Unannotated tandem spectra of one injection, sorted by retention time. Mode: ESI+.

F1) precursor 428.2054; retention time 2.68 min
mz,intensity
428.203,100
425.789,32
419.219,22
415.256,18
411.368,19
408.285,19
401.741,22
387.094,18
385.236,23
339.693,25
249.120,24
247.142,27
217.054,25
197.009,19
185.980,18
170.006,25
133.090,27
104.111,22

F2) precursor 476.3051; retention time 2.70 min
mz,intensity
476.302,28
473.931,15
462.960,15
460.286,42
459.281,100
388.097,17
386.222,18
313.155,18
247.080,16
239.145,15
232.049,18
219.123,36
209.112,18
193.029,18
177.112,38
173.105,16
158.076,15
117.068,20

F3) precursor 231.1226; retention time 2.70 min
mz,intensity
231.123,100
213.116,45
211.064,56
209.002,43
198.083,42
193.087,59
187.986,49
163.079,54
158.958,48
157.079,44
151.113,56
151.038,54
147.043,53
146.101,56
139.075,60
117.088,44
113.961,41
111.083,41

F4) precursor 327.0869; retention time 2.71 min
mz,intensity
327.087,100
325.226,17
325.196,17
325.118,20
310.993,17
309.064,17
257.195,18
233.042,20
215.094,19
203.861,17
203.103,17
175.042,32
154.125,23
153.055,17
148.049,17
147.045,19
133.088,17
127.111,19

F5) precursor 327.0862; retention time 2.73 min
mz,intensity
327.084,100
325.159,54
325.135,34
309.059,61
292.115,40
283.131,30
244.139,31
242.955,33
226.160,33
222.144,44
205.056,38
193.018,35
175.044,59
167.071,35
164.978,31
163.036,46
147.044,64
129.093,32

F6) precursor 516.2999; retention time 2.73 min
mz,intensity
516.305,39
513.226,23
501.269,32
500.283,38
499.272,100
365.086,24
354.179,24
339.077,21
294.030,26
291.079,22
283.144,21
276.930,29
271.105,40
256.952,27
243.123,22
241.104,32
219.067,27
215.070,31

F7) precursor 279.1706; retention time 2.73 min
mz,intensity
277.076,88
261.074,100
260.114,84
255.048,88
245.228,96
219.017,88
216.079,72
213.041,63
179.071,74
166.082,68
160.077,86
159.079,53
149.136,79
121.088,72
120.087,91
116.972,63
107.060,74
103.055,88

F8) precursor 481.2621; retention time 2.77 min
mz,intensity
481.259,100
427.129,8
389.152,9
338.370,7
315.124,12
304.110,7
302.014,7
295.191,8
279.186,9
268.102,7
267.148,7
267.057,8
265.080,7
257.137,9
251.056,8
225.105,7
147.041,9
141.077,8

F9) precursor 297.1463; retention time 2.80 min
mz,intensity
295.187,47
295.151,64
288.038,47
279.138,100
257.250,52
251.176,49
236.001,52
234.067,46
226.074,44
217.080,48
211.075,69
199.079,73
185.075,50
179.036,43
164.031,43
142.074,45
123.078,49
110.037,43

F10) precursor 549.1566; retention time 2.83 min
mz,intensity
549.156,100
519.507,48
468.160,44
459.072,42
458.223,42
406.984,41
358.085,44
357.163,44
309.132,44
308.136,42
259.113,59
250.035,45
245.116,60
241.067,47
207.081,47
199.936,45
110.976,60
102.022,43

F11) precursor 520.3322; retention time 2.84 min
mz,intensity
520.333,44
505.313,19
505.245,8
504.303,15
503.307,100
485.289,8
459.273,11
284.183,9
266.163,8
265.164,13
223.151,9
205.045,16
177.111,9
174.070,8
153.094,9
136.019,10
133.083,25
102.052,8

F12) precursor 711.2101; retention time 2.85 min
mz,intensity
711.217,100
645.100,39
633.697,59
627.655,49
613.347,38
594.261,43
510.164,37
477.107,41
457.044,41
447.151,38
435.162,37
407.193,46
399.121,37
397.194,52
381.146,45
363.111,57
349.066,43
182.042,44

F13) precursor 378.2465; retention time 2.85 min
mz,intensity
375.251,70
370.180,93
361.228,72
342.221,78
321.140,72
316.124,65
311.081,78
305.131,67
301.147,65
243.160,67
233.090,70
227.179,100
223.052,67
217.098,80
197.118,98
192.063,80
133.099,70
103.847,65

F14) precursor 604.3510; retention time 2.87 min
mz,intensity
604.353,100
588.332,44
587.323,55
463.221,29
455.106,30
450.029,29
443.882,27
424.214,29
378.055,27
314.025,27
276.976,30
193.051,27
184.074,33
137.022,27
129.059,30
119.847,27
93.042,27
79.062,32

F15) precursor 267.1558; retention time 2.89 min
mz,intensity
267.155,100
265.136,23
265.099,12
265.038,8
249.100,8
249.051,8
237.121,9
225.105,8
223.118,11
222.070,11
221.862,10
220.956,9
216.134,9
215.964,9
202.876,10
191.019,8
128.069,9
111.978,9

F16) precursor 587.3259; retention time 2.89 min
mz,intensity
587.332,100
433.955,28
429.180,26
405.916,30
405.187,30
395.202,27
346.142,26
330.096,28
320.113,28
248.988,26
202.063,30
199.095,35
195.006,27
177.110,27
155.075,32
136.077,27
133.084,30
111.045,30

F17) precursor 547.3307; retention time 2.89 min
mz,intensity
547.335,100
545.189,82
544.305,44
540.125,29
463.140,26
457.235,30
404.062,28
387.137,29
375.112,28
363.133,25
353.229,38
339.143,30
309.186,26
307.155,42
274.135,30
266.115,24
134.088,29
133.087,39

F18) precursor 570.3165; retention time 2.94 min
mz,intensity
570.309,100
565.272,25
545.797,22
532.924,28
502.525,21
486.078,23
387.140,27
360.015,24
357.054,29
327.142,22
324.157,21
307.158,48
307.124,27
255.086,28
227.104,31
199.006,22
159.079,22
96.080,28

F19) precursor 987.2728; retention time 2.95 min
mz,intensity
695.289,8
629.221,8
594.218,8
533.168,12
507.133,10
506.178,9
506.130,15
505.129,100
487.123,9
478.217,8
461.099,10
407.064,7
404.831,9
369.013,8
320.178,8
277.195,9
205.153,9
181.048,9

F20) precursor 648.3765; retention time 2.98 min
mz,intensity
648.377,100
632.357,54
631.353,100
593.097,36
591.352,59
528.020,30
446.658,30
437.224,29
404.226,31
360.095,33
343.102,38
307.141,35
283.168,33
271.099,32
219.129,36
181.055,49
133.087,31
106.143,31

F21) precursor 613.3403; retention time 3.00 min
mz,intensity
613.340,100
611.269,4
594.373,5
507.265,4
489.661,6
464.044,5
457.078,4
455.382,4
425.149,6
411.154,4
401.143,5
387.075,5
362.202,4
285.130,4
282.034,5
182.055,4
181.049,5
105.069,5

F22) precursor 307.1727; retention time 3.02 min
mz,intensity
300.674,83
297.085,100
288.095,76
285.087,86
284.113,83
277.042,84
253.067,83
249.105,71
229.157,67
228.047,100
221.030,81
190.024,67
181.058,76
144.076,90
127.042,95
121.843,75
111.119,78
96.929,100

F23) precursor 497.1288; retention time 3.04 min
mz,intensity
495.168,19
494.242,21
470.717,23
343.105,59
325.091,42
312.015,19
297.066,21
200.060,19
199.058,30
182.054,49
181.050,100
151.040,23
140.048,21
139.075,18
135.171,32
123.127,18
123.043,22
110.047,21

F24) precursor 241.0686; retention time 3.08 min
mz,intensity
239.238,54
239.161,38
239.087,53
227.197,41
225.070,37
211.059,36
207.105,52
205.202,46
205.078,62
201.047,37
181.050,100
179.071,47
160.054,37
159.069,52
141.070,37
105.070,39
104.988,39
85.891,42

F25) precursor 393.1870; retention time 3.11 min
mz,intensity
393.187,100
391.211,17
370.663,33
370.170,36
368.165,24
360.711,19
345.103,17
337.200,17
329.092,19
319.174,22
318.858,22
309.115,23
304.159,17
278.180,17
278.074,17
199.059,20
166.066,21
159.086,22

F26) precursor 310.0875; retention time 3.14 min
mz,intensity
310.091,56
300.194,65
295.085,71
293.118,100
291.111,94
276.211,94
251.128,83
237.069,55
235.088,72
227.005,57
223.987,60
215.076,73
213.081,54
187.073,65
180.103,61
158.903,77
133.069,57
131.086,62

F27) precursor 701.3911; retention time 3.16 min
mz,intensity
701.395,100
649.170,17
590.182,16
504.306,14
499.201,14
409.682,14
393.183,18
381.171,15
369.215,14
367.924,14
367.206,15
367.107,16
359.139,15
294.074,15
280.138,14
247.139,17
235.118,15
181.051,16

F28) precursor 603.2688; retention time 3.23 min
mz,intensity
594.222,74
470.130,75
437.086,82
416.152,74
358.103,75
305.149,95
279.033,72
230.781,85
227.053,83
209.038,89
201.001,71
187.073,86
185.072,75
181.049,100
167.076,72
145.035,86
137.019,77
109.068,71

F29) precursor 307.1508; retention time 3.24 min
mz,intensity
307.150,100
305.211,8
305.173,9
305.138,27
290.034,5
284.052,8
276.036,9
268.105,14
265.070,9
166.036,3
165.977,14
158.973,8
158.935,10
156.195,11
151.113,8
149.155,9
147.111,11
78.062,10

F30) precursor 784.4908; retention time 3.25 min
mz,intensity
784.492,100
653.233,27
650.286,31
623.224,23
489.141,26
431.173,27
405.159,25
401.139,23
357.196,28
355.168,28
352.835,26
341.202,28
331.156,27
319.139,27
317.172,28
297.236,24
265.171,26
187.149,28

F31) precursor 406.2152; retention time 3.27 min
mz,intensity
406.215,95
403.726,30
403.195,46
396.224,30
395.730,100
395.233,26
386.178,34
381.029,26
366.307,38
330.100,26
305.138,28
276.175,37
272.148,33
232.131,30
179.065,26
166.082,29
133.091,39
123.040,29

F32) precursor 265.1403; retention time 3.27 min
mz,intensity
265.141,100
263.128,24
261.843,18
249.146,25
235.094,17
231.147,22
227.104,16
209.113,15
205.048,18
174.988,18
167.104,18
159.081,16
144.052,14
132.134,16
130.164,15
116.918,16
111.029,19
109.066,34

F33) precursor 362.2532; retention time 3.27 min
mz,intensity
327.237,89
326.223,100
325.233,42
319.107,44
317.085,40
311.091,50
302.038,43
301.102,40
284.113,47
251.131,42
215.180,59
204.086,39
193.129,48
181.084,43
175.937,48
149.022,39
129.066,39
118.078,44

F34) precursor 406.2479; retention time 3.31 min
mz,intensity
406.244,100
404.218,23
404.070,22
391.193,32
388.160,23
385.229,22
384.232,22
362.099,23
265.164,32
243.153,23
240.020,25
226.927,25
221.139,38
199.129,40
177.117,54
155.097,28
133.085,29
102.066,41

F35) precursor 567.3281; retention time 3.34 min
mz,intensity
567.325,100
565.305,29
556.782,17
556.317,19
540.296,17
447.235,15
418.654,15
415.216,16
343.100,22
305.163,16
287.143,16
199.093,16
186.089,16
182.052,24
181.090,15
181.049,25
133.085,15
111.043,17

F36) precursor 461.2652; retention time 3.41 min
mz,intensity
461.262,100
459.286,25
458.914,22
450.782,26
450.277,18
437.280,18
406.253,18
320.035,18
298.177,17
279.872,21
254.141,19
243.147,18
222.141,20
221.138,25
210.116,30
188.103,19
177.116,32
133.086,59

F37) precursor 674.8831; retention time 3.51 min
mz,intensity
673.361,62
672.358,61
667.384,59
666.872,65
664.903,62
578.033,73
519.240,62
497.083,62
432.340,70
413.292,59
353.232,74
349.096,63
331.113,66
286.153,68
220.123,70
181.054,63
133.090,100
131.070,61

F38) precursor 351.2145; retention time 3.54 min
mz,intensity
351.215,100
349.211,19
349.199,11
349.148,11
305.045,10
304.069,12
293.132,24
292.139,10
290.149,13
275.821,12
235.152,14
235.128,12
235.095,20
180.191,12
172.953,10
164.021,11
144.078,11
131.086,11

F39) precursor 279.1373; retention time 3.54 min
mz,intensity
277.139,100
250.098,61
248.107,68
247.095,52
245.156,58
240.008,52
235.091,49
233.166,46
233.063,49
195.139,51
183.104,52
176.105,49
165.070,71
147.079,60
143.007,57
138.098,53
134.081,46
131.048,47

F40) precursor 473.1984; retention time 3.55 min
mz,intensity
473.198,100
470.281,6
439.194,7
417.099,7
409.819,7
401.075,7
393.222,8
355.153,7
344.227,6
342.147,8
310.182,6
297.171,6
283.094,7
249.074,8
247.796,6
175.037,7
147.976,7
119.086,6

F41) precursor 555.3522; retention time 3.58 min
mz,intensity
555.348,100
553.333,46
553.278,29
550.307,24
549.817,29
545.806,23
540.208,24
533.650,23
530.162,24
527.288,22
523.930,24
523.252,23
357.129,33
342.199,26
291.164,33
177.109,27
144.078,28
126.947,25

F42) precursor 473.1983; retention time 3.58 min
mz,intensity
473.202,100
433.139,32
421.112,46
413.105,33
412.248,38
403.219,37
377.243,31
371.122,43
317.665,37
307.120,36
297.116,35
285.207,38
267.067,32
239.124,32
219.079,37
198.091,39
178.118,37
133.088,31

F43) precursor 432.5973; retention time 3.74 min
mz,intensity
425.913,19
353.722,18
309.189,21
265.169,26
265.109,28
243.152,64
222.139,18
221.142,60
201.803,18
199.126,50
190.120,18
178.112,19
177.113,50
175.148,17
155.100,100
146.091,20
133.087,54
124.082,37

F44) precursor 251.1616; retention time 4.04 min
mz,intensity
251.160,100
249.164,19
249.139,12
249.114,15
232.070,12
199.068,7
193.993,16
191.107,9
153.092,5
128.985,2

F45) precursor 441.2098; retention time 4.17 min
mz,intensity
441.207,100
439.428,24
439.240,22
439.203,18
396.149,19
372.112,19
366.090,19
364.865,20
327.041,18
295.198,24
267.123,18
245.141,22
241.156,24
218.125,20
190.120,19
175.143,17
168.106,22
157.991,18

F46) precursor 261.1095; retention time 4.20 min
mz,intensity
261.110,100
259.091,9
259.017,8
243.169,7
228.068,11
223.044,7
215.102,10
200.223,2
200.173,8
197.115,13
194.942,7
151.052,10
145.105,9
144.994,11
81.058,10

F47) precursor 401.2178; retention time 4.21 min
mz,intensity
401.215,100
399.232,16
399.196,17
369.227,16
364.215,16
281.105,18
217.148,33
206.143,19
187.032,18
178.953,21
173.092,15
155.080,19
153.090,16
147.099,18
145.102,16
125.107,16
111.081,18
107.083,16

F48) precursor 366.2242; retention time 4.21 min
mz,intensity
366.223,100
364.196,23
351.256,19
350.235,22
346.231,26
308.125,32
307.165,23
270.077,19
266.060,27
261.180,31
257.073,25
251.132,22
231.180,35
229.088,24
227.065,25
195.031,20
190.074,20
162.090,24

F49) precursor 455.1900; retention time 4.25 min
mz,intensity
455.186,100
453.300,14
453.275,12
453.216,21
439.257,10
376.216,13
336.199,10
335.083,9
328.219,11
321.201,10
303.954,11
251.147,9
221.138,11
219.120,11
210.111,11
168.101,11
145.026,10
131.064,10

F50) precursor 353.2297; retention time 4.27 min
mz,intensity
353.225,100
351.217,16
302.149,8
293.126,8
279.066,10
252.170,10
231.083,9
227.113,7
218.181,9
199.978,7
182.068,9
181.059,10
176.103,7
165.093,11
161.131,7
149.099,7
145.016,7
93.094,7

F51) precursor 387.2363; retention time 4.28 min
mz,intensity
387.242,100
385.269,81
385.206,48
358.133,47
352.248,45
351.254,61
351.129,39
337.112,39
329.240,45
309.188,44
295.225,34
270.165,37
268.083,40
267.070,40
263.068,47
259.161,41
251.195,42
165.093,35

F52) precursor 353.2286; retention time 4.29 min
mz,intensity
353.229,100
351.217,31
351.181,7
351.151,11
337.166,8
325.696,8
324.092,9
322.661,9
293.167,8
256.114,9
220.217,7
211.183,7
194.120,7
181.063,9
168.034,8
157.204,14
157.094,7
130.099,7

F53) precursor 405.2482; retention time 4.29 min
mz,intensity
403.221,31
389.236,48
388.241,50
387.236,100
369.223,55
350.670,33
349.177,30
320.170,30
307.200,40
282.237,33
267.161,31
249.111,33
245.140,59
233.124,29
229.142,32
217.137,31
217.126,46
205.173,34

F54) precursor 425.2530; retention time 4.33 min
mz,intensity
425.249,100
423.235,26
419.415,15
405.247,16
381.251,16
374.069,16
363.137,14
356.422,18
311.976,21
272.076,13
269.306,14
215.061,15
209.114,17
199.126,17
170.884,19
169.065,14
153.092,22
95.090,15

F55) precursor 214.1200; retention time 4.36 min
mz,intensity
214.119,100
199.138,52
195.145,66
174.988,58
173.944,67
172.093,81
152.030,54
144.009,88
127.145,78
125.987,61

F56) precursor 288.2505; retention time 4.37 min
mz,intensity
286.102,33
285.709,27
270.238,16
269.195,34
253.243,27
252.233,100
236.087,24
227.155,32
209.189,21
202.143,28
201.857,50
162.191,14
160.137,60
137.022,23
114.921,39
104.046,24
94.070,33

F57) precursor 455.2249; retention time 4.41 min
mz,intensity
455.221,100
452.265,9
452.227,10
325.218,9
319.153,10
289.131,15
287.096,12
267.148,9
234.981,11
221.127,14
211.073,9
207.044,9
191.778,15
181.119,10
142.081,12
127.109,10
124.082,10
123.085,9

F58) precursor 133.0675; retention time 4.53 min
mz,intensity
118.054,100
113.966,73
111.014,64
110.987,71

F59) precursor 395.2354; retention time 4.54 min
mz,intensity
395.239,83
393.258,72
393.232,52
379.268,64
377.240,56
359.261,100
359.136,72
357.099,61
352.215,77
350.178,92
339.161,69
335.182,69
316.984,75
295.188,62
265.139,59
177.126,70
155.073,53
125.066,59

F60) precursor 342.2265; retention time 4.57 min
mz,intensity
342.226,64
334.111,36
325.216,60
324.222,81
289.181,50
268.193,67
267.195,100
251.194,48
249.184,64
228.123,57
208.195,40
200.131,61
193.167,35
189.114,40
171.104,67
143.105,40
135.113,35
135.079,34

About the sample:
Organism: Homo sapiens
Mass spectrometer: maXis
Run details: material: skin swab; clinical group: healthy; method: electrospray ionization (positive), C18 reverse phase, maXis Impact; extract: ethanol-water (1:1)
Dataset: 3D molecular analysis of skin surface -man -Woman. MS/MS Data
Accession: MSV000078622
